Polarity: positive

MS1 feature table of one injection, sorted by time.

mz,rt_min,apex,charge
236.939,11.18,6.2e3,-
255.942,11.19,8.7e3,-
236.939,11.22,5.9e3,-
306.929,11.32,3.6e3,-
254.997,11.35,6.3e3,-
279.910,11.35,4.5e3,-
255.942,11.36,7.8e3,-
279.096,11.38,5.0e3,-
219.005,11.39,4.9e3,-
260.925,11.39,4.6e3,-
273.955,11.41,2.2e4,-
278.935,11.42,3.6e3,-
236.942,11.43,5.2e3,-
279.096,11.44,5.1e3,-
279.910,11.46,4.4e3,-
219.008,11.47,4.4e3,-
316.054,11.50,2.9e4,-
88.953,11.50,2.1e4,-
77.039,11.50,1.4e4,-
198.941,11.50,1.4e4,-
318.879,11.50,1.1e4,-
188.920,11.50,1.0e4,-
280.097,11.50,8.9e3,-
231.908,11.50,8.2e3,-
100.113,11.50,8.1e3,-
350.833,11.50,8.0e3,-
476.837,11.50,7.6e3,-
220.875,11.50,7.5e3,-
368.844,11.50,5.6e3,-
236.070,11.51,3.1e4,-
219.005,11.51,4.6e3,-
158.027,11.51,2.4e4,-
236.939,11.55,4.6e3,-
236.073,11.60,2.9e4,-
274.965,11.60,3.8e3,-
279.907,11.63,3.9e3,-
257.979,11.65,1.0e4,-
236.939,11.67,4.3e3,-
279.910,11.70,3.8e3,-
236.939,11.71,4.1e3,-
236.942,11.74,4.0e3,-
219.008,11.74,3.9e3,-
274.961,11.74,3.8e3,-
279.092,11.76,4.7e3,-
236.070,11.78,3.2e4,-
219.005,11.78,3.9e3,-
279.096,11.80,4.9e3,-
274.965,11.81,3.9e3,-
220.023,11.82,1.0e4,-
279.092,11.87,4.5e3,-
279.907,11.88,3.9e3,-
219.005,11.91,3.6e3,-
236.070,11.92,3.1e4,-
236.942,11.92,4.2e3,-
128.019,11.94,2.8e4,-
